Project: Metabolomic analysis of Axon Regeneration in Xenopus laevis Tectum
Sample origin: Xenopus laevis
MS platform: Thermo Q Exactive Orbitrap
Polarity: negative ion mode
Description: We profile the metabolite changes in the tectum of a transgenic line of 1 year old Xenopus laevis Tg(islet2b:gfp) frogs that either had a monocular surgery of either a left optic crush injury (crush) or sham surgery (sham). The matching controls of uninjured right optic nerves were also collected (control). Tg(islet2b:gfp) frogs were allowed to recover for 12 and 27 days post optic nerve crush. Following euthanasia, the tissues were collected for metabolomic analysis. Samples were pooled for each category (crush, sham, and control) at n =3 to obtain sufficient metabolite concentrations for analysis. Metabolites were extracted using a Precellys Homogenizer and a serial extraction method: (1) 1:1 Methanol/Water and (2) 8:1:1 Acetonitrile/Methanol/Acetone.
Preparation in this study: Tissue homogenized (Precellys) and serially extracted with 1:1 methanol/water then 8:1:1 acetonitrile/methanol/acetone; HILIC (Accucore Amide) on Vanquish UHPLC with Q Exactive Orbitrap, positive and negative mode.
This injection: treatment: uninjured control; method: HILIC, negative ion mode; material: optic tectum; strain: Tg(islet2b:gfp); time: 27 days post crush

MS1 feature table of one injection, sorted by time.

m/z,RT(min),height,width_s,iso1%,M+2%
441.682,0.80,3.3e4,5,-,-
439.685,0.80,3.2e4,6,-,-
138.005,0.80,3.1e4,5,-,-
135.970,0.80,3.1e4,7,-,-
259.816,0.80,2.7e4,6,-,-
218.817,0.80,2.5e4,14,-,-
220.814,0.80,2.4e4,7,-,-
248.961,0.80,2.3e4,7,-,-
443.679,0.80,2.1e4,5,-,-
173.084,0.80,2.0e4,3,-,-
231.932,0.80,1.8e4,5,-,-
129.975,0.80,1.5e4,7,-,-
116.927,0.80,1.4e4,6,-,-
316.948,0.80,1.3e4,6,-,-
265.148,0.80,1.3e4,7,-,-
189.931,0.80,1.2e4,7,-,-
224.803,0.80,1.2e4,5,-,-
411.653,0.80,1.2e4,5,-,-
413.650,0.80,1.1e4,5,-,-
222.811,0.80,9.3e3,7,-,-
311.169,0.80,9.1e3,23,-,-
199.809,0.80,8.9e3,10,-,-
181.837,0.80,8.8e3,4,-,-
195.804,0.80,8.3e3,6,-,-
264.935,0.80,7.7e3,14,-,-
144.923,0.80,7.6e3,5,-,-
119.946,0.80,7.0e3,6,-,-
260.099,0.80,6.9e3,14,-,-
339.200,0.80,6.8e3,6,-,-
128.877,0.80,6.7e3,4,-,-
506.708,0.80,6.5e3,5,-,-
415.647,0.80,6.4e3,6,-,-
258.819,0.80,5.4e3,6,-,-
504.711,0.80,5.3e3,8,-,-
265.851,0.80,5.1e3,5,-,-
409.657,0.80,4.3e3,4,-,-
221.852,0.80,3.6e3,4,-,-
126.904,0.80,3.4e3,20,-,-
312.732,0.83,4.9e3,6,-,-
789.506,0.83,3.8e3,29,-,-
87.725,0.83,3.4e3,12,-,-
191.000,0.85,4.0e4,37,-,-
180.899,0.85,3.9e4,7,-,-
107.993,0.85,3.3e4,3,-,-
159.869,0.85,1.5e4,9,-,-
182.896,0.85,1.4e4,15,-,-
146.938,0.85,1.4e4,14,-,-
232.764,0.85,8.9e3,8,-,-
118.013,0.85,8.9e3,7,-,-
234.761,0.85,6.8e3,8,-,-
326.830,0.85,5.6e3,4,-,-
438.243,0.85,5.5e3,14,-,-
181.860,0.85,5.1e3,23,-,-
107.985,0.85,5.0e3,14,-,-
229.791,0.85,4.5e3,6,-,-
789.540,0.85,4.2e3,12,-,-
336.859,0.85,3.7e3,9,-,-
267.748,0.85,3.4e3,7,-,-
178.977,0.87,4.3e4,3,-,-
230.766,0.87,8.5e3,9,-,-
138.005,0.88,2.0e4,9,-,-
195.805,0.90,1.4e4,21,-,-
170.870,0.94,4.7e4,17,-,-
197.813,0.94,2.4e4,5,-,-
197.803,0.94,2.3e4,14,-,-
135.970,0.94,1.9e4,8,-,-
195.816,0.94,1.8e4,6,-,-
191.855,0.94,1.5e4,14,-,-
222.830,0.94,1.3e4,19,-,-
84.950,0.94,1.1e4,14,-,-
185.865,0.94,1.0e4,15,-,-
214.880,0.94,8.5e3,9,-,-
195.817,0.94,6.5e3,10,-,-
206.840,0.94,6.4e3,7,-,-
197.779,0.94,6.0e3,4,-,-
195.783,0.94,5.9e3,6,-,-
195.819,0.94,4.7e3,4,-,-
197.837,0.94,4.6e3,4,-,-
94.924,0.94,4.3e3,7,-,-
197.834,0.94,3.5e3,14,-,-
183.848,0.94,3.4e3,12,-,-
199.799,0.95,1.2e4,9,-,-
167.836,0.97,1.6e4,10,-,-
92.006,0.99,6.2e4,4,-,-
82.953,0.99,3.4e4,10,-,-
68.994,0.99,2.9e4,12,-,-
107.993,0.99,2.5e4,4,-,-
203.844,0.99,1.6e4,10,-,-
411.653,0.99,1.3e4,19,-,-
211.831,0.99,8.3e3,16,-,-
104.953,0.99,6.9e3,6,-,-
221.852,0.99,5.0e3,13,-,-
219.855,0.99,4.1e3,9,-,-
265.148,1.01,7.7e3,14,-,-
195.806,1.02,2.3e4,12,-,-
138.859,1.04,5.1e4,8,-,-
413.650,1.04,1.4e4,12,-,-
190.004,1.04,1.2e4,21,-,-
265.851,1.04,7.2e3,12,-,-
173.084,1.04,6.6e3,8,-,-
